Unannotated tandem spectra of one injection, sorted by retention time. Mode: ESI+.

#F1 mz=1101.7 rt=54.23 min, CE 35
339.1 65
357.2 44
391.4 42
485.3 366
486.2 104
514.2 46
536.4 45
598.5 41
607.3 145
647.2 424
665.2 1000
859.3 60
875.4 43
891.5 149
892.4 48
970.2 44
988.6 45
1043.4 263
1073.5 65
1083.7 518

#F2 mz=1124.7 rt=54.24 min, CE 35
994.6 65
995.6 67
1037.6 44
1038.7 45
1065.7 1000
1066.7 958
1105.6 225
1106.6 258

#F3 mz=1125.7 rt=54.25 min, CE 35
995.5 98
996.7 67
1039.6 45
1066.1 208
1066.8 1000
1067.7 899
1106.7 221
1107.7 260

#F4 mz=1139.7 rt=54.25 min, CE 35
1081.6 1000
1121.6 397

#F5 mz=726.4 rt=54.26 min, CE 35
272.4 188
331.2 146
350.1 192
387.3 156
410.4 122
431.3 162
447.2 362
465.6 130
467.5 142
470.1 115
497.4 347
517.9 265
564.6 320
569.9 392
596.4 150
613.5 1000
628.8 130
632.8 250
641.7 135
698.4 209
707.4 500
708.5 655

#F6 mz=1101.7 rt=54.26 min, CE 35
339.1 50
485.3 253
486.3 62
504.3 53
607.3 100
632.4 48
647.4 332
665.3 1000
891.3 57
892.2 87
970.4 59
988.6 62
1043.4 167
1083.6 367

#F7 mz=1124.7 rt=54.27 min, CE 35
994.6 80
995.7 54
1065.7 1000
1066.6 825
1105.7 232
1106.6 225

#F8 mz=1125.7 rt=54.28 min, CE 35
995.6 76
996.6 76
1066.6 829
1067.7 1000
1106.6 173
1107.7 293

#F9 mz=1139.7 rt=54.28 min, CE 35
1081.6 1000
1121.6 360

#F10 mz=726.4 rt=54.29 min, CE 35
293.4 175
309.2 151
342.2 588
389.5 272
445.3 145
469.3 208
499.2 271
509.3 158
523.4 297
524.6 252
540.3 507
572.4 235
573.4 188
595.4 467
613.3 1000
627.3 264
628.6 276
640.7 145
641.7 228
707.4 445
708.2 352
710.7 152

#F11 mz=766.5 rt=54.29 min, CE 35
279.1 45
333.5 79
439.1 56
444.0 44
540.5 49
541.3 84
569.5 71
587.6 1000
614.4 62
623.4 93
627.1 62
654.3 202
655.1 49
731.6 45
738.6 73
748.7 163

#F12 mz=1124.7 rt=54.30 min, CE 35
994.6 71
995.6 61
1065.7 1000
1066.6 857
1105.7 253
1106.7 227

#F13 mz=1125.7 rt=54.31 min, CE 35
995.7 61
996.7 67
1066.6 855
1067.6 1000
1106.7 205
1107.7 278

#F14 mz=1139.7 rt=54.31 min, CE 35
1010.4 42
1081.6 1000
1121.6 371

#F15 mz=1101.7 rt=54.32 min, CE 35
339.2 103
485.3 296
486.3 126
504.2 75
598.2 47
607.3 109
647.4 492
665.2 1000
778.2 42
891.4 118
892.3 72
970.4 134
1043.6 106
1073.6 68
1083.6 418

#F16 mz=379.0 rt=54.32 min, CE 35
310.0 314
311.0 1000

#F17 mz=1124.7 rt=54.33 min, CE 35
994.5 85
995.6 90
1065.7 985
1066.6 1000
1095.6 41
1105.6 213
1106.7 284

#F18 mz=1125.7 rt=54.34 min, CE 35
995.6 76
996.6 45
1038.6 41
1066.1 213
1066.7 1000
1067.7 746
1096.7 44
1106.7 275
1107.7 183

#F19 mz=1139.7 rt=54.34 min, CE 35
1081.5 1000
1121.6 388

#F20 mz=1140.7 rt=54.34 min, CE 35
1010.6 50
1081.7 1000
1082.6 988
1121.6 338
1122.6 390

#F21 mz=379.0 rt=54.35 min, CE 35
310.0 306
311.0 1000

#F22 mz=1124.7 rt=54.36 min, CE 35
994.5 50
995.6 61
1065.7 672
1066.7 1000
1105.7 155
1106.7 247

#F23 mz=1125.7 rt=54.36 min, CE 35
995.6 66
996.7 54
1066.6 1000
1067.6 771
1106.6 224
1107.7 205

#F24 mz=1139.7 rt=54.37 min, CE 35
1010.5 51
1081.6 1000
1121.6 386

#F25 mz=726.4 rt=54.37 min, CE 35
217.9 163
283.3 115
319.2 137
367.2 225
429.4 152
434.6 190
446.5 156
469.6 205
483.4 141
516.4 257
577.5 145
582.4 182
595.3 194
596.5 715
612.4 189
613.5 765
626.5 233
640.5 127
655.5 183
668.6 111
707.9 1000
708.6 186

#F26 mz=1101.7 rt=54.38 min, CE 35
339.4 55
391.2 52
485.3 240
486.3 67
598.2 62
607.3 73
632.2 41
647.3 323
665.3 1000
891.5 49
892.5 51
970.5 57
988.5 58
1043.5 157
1083.6 479

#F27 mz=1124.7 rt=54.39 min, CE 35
994.6 78
995.7 68
1065.6 1000
1066.6 975
1105.6 205
1106.6 251

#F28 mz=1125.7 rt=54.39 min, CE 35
995.7 60
996.8 59
1066.1 203
1066.9 1000
1067.7 658
1106.7 217
1107.7 234

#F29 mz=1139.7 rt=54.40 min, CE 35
1010.6 51
1081.6 1000
1121.6 422

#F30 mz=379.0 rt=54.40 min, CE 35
310.0 293
311.0 1000

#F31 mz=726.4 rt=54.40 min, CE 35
319.4 289
331.2 99
374.8 336
391.3 324
419.1 116
468.2 251
475.4 487
483.2 127
551.2 154
596.6 270
609.1 203
609.8 127
613.7 1000
614.6 291
628.2 408
651.4 182
666.5 155
690.3 134
691.0 112
695.1 140
707.3 505
708.3 649

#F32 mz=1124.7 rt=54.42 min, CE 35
994.6 68
995.7 79
1038.8 42
1065.7 928
1066.7 1000
1105.6 200
1106.6 280

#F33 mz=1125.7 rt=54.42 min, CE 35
995.5 69
996.6 72
1066.6 884
1067.6 1000
1106.7 193
1107.7 260

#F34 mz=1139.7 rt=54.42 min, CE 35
1010.5 48
1080.9 72
1081.6 1000
1121.6 413

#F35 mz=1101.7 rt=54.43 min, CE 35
339.2 46
485.3 200
486.2 80
504.2 45
514.3 44
607.3 82
647.3 347
665.4 1000
745.4 43
834.0 42
891.4 135
892.4 52
970.4 78
988.5 49
1043.5 176
1073.5 40
1083.6 339

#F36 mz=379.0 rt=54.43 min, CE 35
310.0 377
311.0 1000

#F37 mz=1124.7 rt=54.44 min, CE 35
994.6 74
995.6 59
1065.6 804
1066.6 1000
1105.7 182
1106.7 245

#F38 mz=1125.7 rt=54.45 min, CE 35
995.7 79
1066.1 224
1066.8 1000
1067.6 665
1096.7 44
1106.7 273
1107.7 190

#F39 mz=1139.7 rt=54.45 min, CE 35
1081.6 1000
1121.6 360

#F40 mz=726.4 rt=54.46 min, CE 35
210.2 172
277.4 156
298.1 226
320.5 291
323.0 231
445.1 157
465.2 276
478.3 223
485.1 396
571.4 158
572.7 187
593.6 286
596.3 1000
613.4 643
614.6 521
626.1 188
636.2 378
637.5 431
675.3 207
690.6 157
707.7 626
708.4 263

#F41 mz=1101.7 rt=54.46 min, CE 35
339.2 62
391.3 43
485.3 215
486.3 110
607.4 106
647.3 261
665.3 1000
891.4 107
892.6 71
970.5 80
1043.5 193
1083.7 334

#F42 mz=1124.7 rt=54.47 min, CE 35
994.6 65
995.6 51
1065.7 1000
1066.6 788
1105.7 231
1106.7 191

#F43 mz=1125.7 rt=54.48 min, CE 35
995.6 68
996.7 61
1066.6 1000
1067.7 964
1096.6 40
1097.8 42
1106.6 200
1107.7 245

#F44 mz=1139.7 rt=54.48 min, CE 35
1010.7 41
1081.5 1000
1121.6 394

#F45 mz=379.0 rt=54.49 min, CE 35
310.0 301
311.0 1000

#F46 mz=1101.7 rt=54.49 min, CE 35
485.2 244
486.2 59
607.2 129
647.3 384
665.3 1000
712.5 53
745.0 51
891.4 98
892.5 53
970.4 77
988.6 67
1043.5 170
1073.5 107
1083.6 314

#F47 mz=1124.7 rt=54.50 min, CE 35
994.6 78
995.6 65
1065.7 1000
1066.6 835
1105.6 222
1106.7 202

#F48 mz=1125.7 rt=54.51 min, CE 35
995.6 69
996.6 78
1039.6 44
1066.1 172
1066.8 1000
1067.7 829
1106.6 238
1107.7 247

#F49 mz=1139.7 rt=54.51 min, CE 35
1010.5 50
1081.6 1000
1121.6 384

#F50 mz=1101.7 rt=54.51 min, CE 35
339.2 101
372.3 46
485.3 317
486.3 59
598.4 55
607.4 135
647.3 417
665.3 1000
745.3 49
891.4 85
988.5 76
1043.5 102
1073.6 57
1083.7 413

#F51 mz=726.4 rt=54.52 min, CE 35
275.3 105
282.9 211
318.6 136
363.2 172
371.6 245
412.2 207
426.4 332
497.7 128
514.9 105
579.5 177
596.5 1000
609.3 615
613.1 528
613.8 221
614.6 238
621.9 199
645.8 418
650.4 142
671.3 350
695.5 289
707.9 335
709.1 184

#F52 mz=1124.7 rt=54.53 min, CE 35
994.6 82
995.6 73
1037.6 45
1065.7 1000
1066.6 955
1096.8 43
1105.7 229
1106.7 251

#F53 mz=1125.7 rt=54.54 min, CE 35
995.7 63
996.6 46
1038.7 40
1066.1 168
1066.7 1000
1067.6 767
1096.6 43
1106.7 289
1107.6 214

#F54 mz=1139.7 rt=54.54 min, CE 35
1081.6 1000
1121.6 377

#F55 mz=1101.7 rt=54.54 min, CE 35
339.2 54
485.3 140
486.3 113
504.3 55
598.5 45
607.3 111
647.4 329
665.2 1000
891.4 115
892.4 68
970.5 84
988.3 51
1043.3 127
1073.6 46
1083.5 416

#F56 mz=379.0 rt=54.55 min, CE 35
310.0 329
311.0 1000

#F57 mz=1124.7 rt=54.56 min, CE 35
994.7 52
995.8 77
1038.7 42
1065.7 618
1066.7 1000
1096.7 42
1105.8 159
1106.7 245

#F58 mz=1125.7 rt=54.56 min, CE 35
996.6 79
1039.7 43
1066.1 94
1066.8 658
1067.7 1000
1106.6 119
1107.7 279

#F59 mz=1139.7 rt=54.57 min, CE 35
1010.6 41
1081.6 1000
1121.6 396

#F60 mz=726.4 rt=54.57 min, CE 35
334.2 76
446.5 198
448.6 79
458.1 87
467.4 67
524.4 247
554.2 79
574.8 101
596.7 550
601.5 79
609.2 241
613.3 1000
614.6 106
635.3 176
677.8 161
693.3 98
694.6 70
699.6 157
707.4 744
708.3 269
717.1 443
717.8 174

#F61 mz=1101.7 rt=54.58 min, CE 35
372.3 49
485.3 303
486.2 81
607.2 100
632.4 40
647.2 315
665.2 1000
891.3 83
892.3 55
988.4 41
1043.4 187
1073.5 74
1083.5 356

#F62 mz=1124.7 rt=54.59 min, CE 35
994.6 53
995.6 63
1038.6 40
1065.6 642
1066.6 1000
1096.7 44
1105.7 152
1106.6 233

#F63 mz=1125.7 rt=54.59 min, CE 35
995.6 74
996.7 65
1039.7 41
1066.0 175
1066.7 992
1067.6 1000
1106.6 264
1107.6 248

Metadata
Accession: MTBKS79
